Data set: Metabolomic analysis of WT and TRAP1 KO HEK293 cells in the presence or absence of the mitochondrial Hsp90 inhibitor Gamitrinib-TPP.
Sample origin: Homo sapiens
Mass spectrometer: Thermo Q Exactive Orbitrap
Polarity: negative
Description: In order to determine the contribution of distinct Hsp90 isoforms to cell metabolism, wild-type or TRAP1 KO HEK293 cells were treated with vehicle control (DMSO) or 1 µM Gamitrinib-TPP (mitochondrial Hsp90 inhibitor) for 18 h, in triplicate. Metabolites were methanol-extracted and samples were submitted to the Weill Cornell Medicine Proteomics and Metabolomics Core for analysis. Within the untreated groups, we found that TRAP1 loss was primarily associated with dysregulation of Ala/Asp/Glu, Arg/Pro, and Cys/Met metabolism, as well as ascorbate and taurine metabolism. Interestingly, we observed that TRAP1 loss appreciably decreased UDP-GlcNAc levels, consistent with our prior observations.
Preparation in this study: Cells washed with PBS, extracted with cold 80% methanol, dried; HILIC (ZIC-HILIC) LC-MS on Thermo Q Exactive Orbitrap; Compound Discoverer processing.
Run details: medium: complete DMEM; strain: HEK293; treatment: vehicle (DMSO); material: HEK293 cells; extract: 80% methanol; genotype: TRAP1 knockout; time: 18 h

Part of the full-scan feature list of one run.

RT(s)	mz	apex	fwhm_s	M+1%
939	230.530	3.1e4	12	-
941	141.011	4.0e4	93	-
941	200.955	3.7e4	224	-
941	220.887	2.7e4	76	-
941	164.957	2.5e4	59	-
942	306.077	3.0e5	142	-
942	128.031	2.4e4	274	-
942	144.981	2.4e4	8	-
943	347.919	3.9e4	114	-
943	221.060	2.9e4	74	-
943	131.046	2.5e4	26	-
944	282.958	1.8e5	246	-
944	216.981	9.0e4	21	-
944	486.856	3.7e4	57	-
944	232.953	2.6e4	25	-
944	297.153	2.3e4	16	-
946	408.880	1.5e5	53	-
946	270.935	1.5e5	62	-
946	390.869	1.4e5	51	-
946	235.914	1.2e5	63	-
946	294.881	6.7e4	58	-
946	154.975	6.3e4	49	-
946	202.943	3.1e4	50	-
946	410.878	3.0e4	47	-
946	155.010	2.7e4	36	-
946	271.974	2.5e4	9	-
946	402.917	2.4e4	21	-
947	253.924	2.4e5	61	24
947	254.921	1.6e5	62	-
947	426.890	1.4e5	55	18
947	313.891	1.1e5	53	-
947	184.938	7.9e4	54	-
947	372.857	4.7e4	66	-
947	504.867	3.5e4	50	-
947	119.039	2.7e4	16	-
947	156.936	2.4e4	11	-
948	78.959	2.9e5	13	-
948	137.941	2.2e5	54	-
948	314.889	7.3e4	53	-
948	162.956	5.2e4	53	-
948	139.938	4.3e4	37	-
948	186.934	3.6e4	45	-
948	272.924	2.4e4	16	-
950	543.966	1.4e5	21	15
950	186.519	3.8e4	51	-
950	138.980	3.2e4	57	-
950	603.977	3.0e4	13	-
950	140.047	2.3e4	13	-
951	442.018	2.0e5	18	13
951	271.473	1.1e5	20	-
951	301.484	9.6e4	20	29
951	236.911	7.2e4	54	-
951	565.951	6.5e4	18	-
951	174.939	3.6e4	49	-
951	641.949	3.4e4	18	-
951	685.916	3.0e4	18	-
951	216.013	2.6e4	125	-
951	129.970	2.6e4	5	-
951	663.931	2.5e4	9	-
952	110.940	3.9e4	70	-
952	140.995	2.6e4	51	-
952	136.949	2.6e4	32	-
952	118.030	2.4e4	18	-
954	78.959	2.7e5	28	-
954	307.080	3.9e4	78	-
955	194.902	4.0e4	12	-
955	396.866	3.6e4	33	-
955	412.887	2.7e4	18	-
955	411.888	2.4e4	14	-
955	229.954	2.3e4	43	-
956	409.879	3.9e4	53	-
956	474.844	3.2e4	49	-
956	219.176	2.4e4	26	-
958	494.867	2.4e4	22	-
959	414.888	3.3e4	24	-
960	236.871	4.7e4	37	-
960	239.872	4.5e4	36	-
960	352.850	4.5e4	28	-
960	162.894	4.4e4	36	-
960	159.894	3.1e4	21	-
960	191.029	3.0e4	14	-
960	342.896	2.3e4	32	-
962	242.873	4.3e4	34	-
962	179.976	2.9e4	45	-
964	237.871	8.2e4	33	-
964	390.116	5.1e4	16	-
964	135.031	4.4e4	24	-
964	160.893	3.5e4	22	-
964	356.910	2.9e4	84	-
964	275.872	2.6e4	25	-
964	316.848	2.5e4	14	-
966	274.873	1.6e5	28	-
966	240.871	1.1e5	34	-
966	238.870	8.7e4	26	-
966	234.872	7.0e4	36	-
966	402.995	5.0e4	16	-
966	318.848	3.7e4	26	-
967	289.010	1.3e5	16	-
967	197.895	4.4e4	28	-
967	622.997	3.2e4	14	-
967	175.025	3.1e4	20	-
967	104.035	3.1e4	261	-
967	312.823	2.7e4	127	-
967	125.044	2.4e4	11	-
968	300.001	5.3e4	14	-
968	190.015	3.8e4	208	-
968	155.008	2.9e4	70	-
968	71.014	2.3e4	16	-
969	579.030	2.7e5	16	21
969	601.013	4.7e4	16	-
969	396.866	2.9e4	9	-
969	274.888	2.8e4	8	-
969	155.035	2.7e4	207	-
969	161.036	2.6e4	11	-
969	371.869	2.3e4	9	-
971	130.957	8.1e4	257	-
971	159.030	2.9e4	186	-
971	289.512	2.5e4	9	-
971	139.999	2.5e4	42	-
971	244.986	2.4e4	47	-
971	315.849	2.4e4	24	-
972	376.100	5.6e4	13	-
972	82.066	3.2e4	14	-
973	126.056	1.8e5	41	-
973	170.046	9.6e4	37	-
973	230.013	5.4e4	20	-
973	159.041	2.6e4	12	-
975	270.006	2.8e4	15	-
976	160.044	3.3e4	26	-
976	136.008	2.8e4	59	-
977	98.967	5.1e4	267	-
977	119.032	2.3e4	24	-
981	362.085	2.6e4	9	-
983	364.889	3.4e4	59	-
983	90.011	2.4e4	17	-
983	122.033	2.4e4	24	-
984	212.929	3.8e4	66	-
984	313.931	3.5e4	71	-
984	467.019	2.7e4	21	-
984	369.042	2.5e4	20	-
985	185.091	3.8e4	28	-
985	268.902	2.5e4	17	-
985	89.022	2.3e4	37	-
987	286.912	2.5e5	66	-
987	288.909	1.3e5	64	-
987	235.954	1.1e5	67	-
987	287.912	4.3e4	68	-
987	252.884	2.6e4	26	-
988	241.086	1.7e5	32	-
988	265.057	1.6e5	28	-
988	209.934	1.3e5	70	-
988	321.060	6.8e4	32	-
988	203.057	6.4e4	29	-
988	243.075	6.0e4	26	-
988	385.017	5.0e4	26	-
988	146.096	3.2e4	32	-
988	429.064	2.7e4	24	-
988	119.039	2.7e4	46	-
989	313.186	1.0e5	21	-
989	347.061	8.7e4	28	-
989	451.046	2.6e4	13	-
989	169.051	2.4e4	24	-
991	320.063	9.1e4	33	-
991	309.105	6.6e4	30	-
991	135.031	3.5e4	16	-
991	134.025	2.4e4	129	-
992	397.041	8.0e4	28	-
992	228.105	4.9e4	24	-
992	391.108	3.1e4	21	-
992	379.031	3.0e4	25	-
992	343.035	2.5e4	17	-
993	155.009	3.5e4	100	-
993	172.965	2.8e4	55	-
993	155.010	2.8e4	55	-
993	267.094	2.7e4	18	-
995	141.023	3.4e4	11	-
997	110.940	2.4e4	56	-
999	132.954	3.3e4	245	-
999	194.915	3.2e4	17	-
1000	135.031	3.0e4	9	-
1000	248.973	2.4e4	43	-
1000	349.912	2.3e4	22	-
1001	162.956	2.9e4	39	-
1002	202.943	2.7e4	13	-
1002	186.518	2.6e4	18	-
1005	414.876	3.7e4	125	-
1005	314.888	3.1e4	50	-
1005	372.858	2.4e4	11	-
1006	117.031	2.9e4	137	-
1006	122.033	2.5e4	42	-
1006	170.082	2.4e4	137	-
1008	124.007	5.0e4	151	-
1008	302.001	4.1e4	216	-
1008	141.023	3.3e4	9	-
1009	76.970	3.3e4	67	-
1009	236.911	3.1e4	51	-
1010	254.929	2.6e4	39	-
1012	135.032	4.0e4	55	-
1012	102.031	2.3e4	18	-
1016	155.947	4.3e4	169	-
